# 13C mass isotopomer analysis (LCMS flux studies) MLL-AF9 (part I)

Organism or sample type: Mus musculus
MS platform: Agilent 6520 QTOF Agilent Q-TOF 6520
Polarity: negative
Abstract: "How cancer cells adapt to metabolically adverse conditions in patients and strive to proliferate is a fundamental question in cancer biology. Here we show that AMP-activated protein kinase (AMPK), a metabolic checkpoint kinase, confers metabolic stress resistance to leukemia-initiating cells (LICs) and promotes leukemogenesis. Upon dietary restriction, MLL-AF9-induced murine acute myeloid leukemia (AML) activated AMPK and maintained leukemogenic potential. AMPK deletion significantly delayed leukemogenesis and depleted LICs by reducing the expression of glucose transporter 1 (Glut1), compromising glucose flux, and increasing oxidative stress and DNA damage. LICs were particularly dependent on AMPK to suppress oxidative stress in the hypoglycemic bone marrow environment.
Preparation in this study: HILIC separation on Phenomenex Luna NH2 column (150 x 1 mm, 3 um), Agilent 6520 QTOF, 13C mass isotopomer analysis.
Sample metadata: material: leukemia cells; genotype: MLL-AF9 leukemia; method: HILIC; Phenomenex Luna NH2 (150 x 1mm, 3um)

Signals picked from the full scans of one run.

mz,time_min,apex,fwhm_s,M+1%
248.972,1.10,2.7e4,58,-
818.626,1.45,1.3e4,59,-
820.627,1.45,7.8e3,57,54
726.543,1.45,7.3e3,31,45
750.544,1.49,2.9e4,37,51
700.527,1.49,2.6e4,43,47
819.629,1.50,7.1e3,60,-
449.172,1.52,1.4e4,5,-
421.141,1.52,8.1e3,6,-
247.040,1.59,1.9e4,10,17
345.088,1.59,1.1e4,8,-
274.050,1.59,6.1e3,9,-
331.103,1.59,6.0e3,9,-
232.923,1.64,2.1e4,9,17
258.920,1.64,1.6e4,9,17
208.933,1.64,1.5e4,10,-
172.957,1.64,1.4e4,10,-
154.946,1.64,8.3e3,10,-
130.888,1.64,7.4e3,6,15
286.911,1.64,6.8e3,11,-
128.891,1.64,6.3e3,6,-
312.907,1.64,6.2e3,8,26
210.932,1.64,6.2e3,9,-
217.002,1.65,1.1e4,12,6
616.234,1.65,6.5e3,15,33
540.253,1.70,7.1e3,6,-
497.251,1.72,6.6e3,11,41
671.266,1.79,1.5e4,17,40
449.172,1.84,3.8e4,25,29
415.305,1.84,2.1e4,18,-
413.274,1.84,6.1e3,13,-
431.303,1.85,2.2e4,13,27
695.311,1.85,1.3e4,13,41
205.158,1.85,8.2e3,15,22
465.164,1.85,6.7e3,12,37
389.290,1.87,4.0e5,17,22
445.185,1.87,7.1e4,16,26
473.217,1.87,6.3e4,16,29
421.141,1.87,4.4e4,28,28
409.267,1.87,1.5e4,26,24
433.315,1.87,1.2e4,15,32
165.039,1.87,1.1e4,23,15
313.078,1.87,8.5e3,22,33
715.607,1.87,7.6e3,23,-
255.231,1.89,3.5e4,16,19
407.256,1.89,1.9e4,15,26
416.308,1.89,6.3e3,18,-
283.263,1.90,2.3e5,18,18
742.538,1.90,2.9e4,16,47
728.558,1.90,1.8e4,17,43
700.528,1.92,5.5e4,15,45
726.543,1.92,2.0e4,15,45
750.544,1.94,6.7e4,14,50
564.343,1.97,7.5e3,16,44
417.320,1.99,3.9e6,21,25
59.014,1.99,5.1e5,21,2
445.352,2.00,4.3e4,13,28
704.612,2.00,1.5e4,12,-
690.635,2.00,1.2e4,11,-
806.589,2.00,1.0e4,24,50
625.504,2.00,1.0e4,8,-
551.343,2.00,8.3e3,10,46
426.356,2.00,6.3e3,19,-
675.523,2.00,6.3e3,10,46
680.572,2.02,6.7e4,18,52
611.361,2.02,1.9e4,14,46
708.646,2.02,1.4e4,17,47
239.058,2.02,1.2e4,23,24
822.592,2.02,1.1e4,14,49
703.558,2.02,1.0e4,11,-
692.647,2.02,8.0e3,10,49
654.545,2.02,7.7e3,8,-
403.305,2.04,4.1e4,27,31
601.460,2.04,2.5e4,9,-
706.632,2.04,1.6e4,24,-
223.027,2.04,1.1e4,24,27
849.660,2.04,9.2e3,28,52
846.652,2.05,2.7e4,26,55
603.500,2.05,2.1e4,5,-
844.641,2.05,1.7e4,27,69
651.508,2.05,1.3e4,10,-
834.622,2.05,9.4e3,28,62
862.652,2.05,6.8e3,28,57
365.245,2.07,1.3e5,29,21
602.525,2.07,4.7e4,14,46
629.486,2.07,4.2e4,12,-
631.505,2.07,3.3e4,12,-
818.627,2.07,2.3e4,21,53
491.343,2.07,1.8e4,10,39
633.511,2.07,1.1e4,9,-
867.185,2.07,9.4e3,11,87
627.476,2.09,4.2e4,9,45
707.632,2.09,8.3e3,11,-
393.276,2.10,3.9e6,17,22
527.316,2.12,1.3e4,14,45
848.656,2.12,1.2e4,23,-
1017.222,2.12,7.9e3,10,68
1015.223,2.12,6.4e3,10,91
587.320,2.14,1.8e4,15,47
664.562,2.14,1.3e4,18,-
402.313,2.14,7.9e3,17,-
663.531,2.15,2.1e4,17,-
653.490,2.15,1.9e4,8,-
737.338,2.15,6.3e3,18,62
473.383,2.17,1.4e4,15,33
665.543,2.17,1.1e4,16,-
689.572,2.17,7.9e3,9,-
421.308,2.19,7.0e4,17,27
632.545,2.19,1.2e4,8,-
707.621,2.19,6.3e3,4,-
842.634,2.20,6.4e3,21,-
449.339,2.22,7.9e4,12,27
655.506,2.22,4.2e4,12,-
644.593,2.22,9.8e3,22,-
424.308,2.22,6.1e3,19,-
733.574,2.24,9.8e3,21,-
691.569,2.24,9.1e3,11,-
641.572,2.24,8.2e3,23,-
684.599,2.25,1.9e5,19,42
682.590,2.27,2.3e5,17,49
659.545,2.27,9.2e4,16,44
658.581,2.27,6.3e4,15,-
677.548,2.27,6.2e4,16,52
686.607,2.27,6.1e4,20,42
668.605,2.27,5.3e4,18,44
670.617,2.27,3.5e4,18,42
642.591,2.27,2.4e4,20,46
635.208,2.27,2.1e4,10,52
233.153,2.27,1.7e4,5,-
515.150,2.27,1.1e4,8,46
395.093,2.27,1.0e4,6,-
614.561,2.27,8.2e3,11,-
635.484,2.27,7.8e3,4,-
685.432,2.27,7.7e3,6,53
640.576,2.27,7.3e3,17,-
441.132,2.29,2.6e5,7,31
656.573,2.29,8.2e4,14,-
666.595,2.29,4.7e4,11,46
955.973,2.29,2.8e4,15,23
996.013,2.29,1.0e4,20,-
469.310,2.29,7.3e3,38,-
479.173,2.29,6.9e3,9,38
359.116,2.29,6.8e3,13,25
119.035,2.29,6.6e3,14,-
405.155,2.30,6.7e4,9,31
285.098,2.30,1.8e4,9,27
501.098,2.30,1.4e4,5,38
599.232,2.30,1.2e4,11,50
701.585,2.30,1.2e4,7,60
465.298,2.30,1.0e4,5,-
519.110,2.32,3.7e4,5,34
235.181,2.32,1.6e4,7,-
271.100,2.32,1.6e4,6,17
271.153,2.32,8.9e3,4,-
525.143,2.32,7.7e3,5,29
324.230,2.32,6.2e3,4,-
530.302,2.34,3.1e5,6,25
554.345,2.34,1.8e5,5,28
556.320,2.34,8.3e4,6,27
480.309,2.34,6.8e4,5,25
580.360,2.34,3.9e4,4,31
528.288,2.34,2.5e4,5,31
255.232,2.34,1.8e4,6,17
506.324,2.34,1.5e4,5,28
502.271,2.34,1.5e4,6,27
552.331,2.34,1.4e4,5,32
325.033,2.34,1.1e4,6,26
1025.635,2.34,9.8e3,5,50
526.316,2.34,9.7e3,6,-
319.094,2.34,7.1e3,6,-
492.345,2.34,6.6e3,6,-
504.277,2.34,6.4e3,6,-
514.307,2.34,6.2e3,6,-
558.331,2.35,1.5e5,7,29
582.376,2.35,8.5e4,6,29
540.364,2.35,4.6e4,6,31
508.339,2.35,3.1e4,7,27
542.338,2.35,2.4e4,7,37
566.380,2.35,1.3e4,5,37
1053.665,2.35,9.3e3,6,58
588.260,2.35,6.1e3,5,-
516.321,2.37,8.6e4,7,26
466.327,2.37,2.4e4,6,-
388.153,2.37,1.6e4,7,26
134.047,2.37,6.0e3,7,-
332.057,2.39,2.1e4,7,17
544.347,2.39,2.0e4,6,29
782.510,2.42,1.0e4,14,43
277.058,2.42,7.9e3,8,19
806.578,2.42,6.9e3,23,52
742.537,2.45,1.1e4,28,48
847.652,2.47,8.2e3,74,82
750.543,2.49,3.7e4,62,49
700.528,2.49,2.9e4,60,-
818.623,2.49,1.4e4,45,60
842.626,2.49,1.0e4,51,57
808.539,2.49,8.0e3,24,44
248.972,2.52,3.9e4,44,3
111.019,2.52,7.6e3,13,12
701.530,2.54,1.4e4,59,35
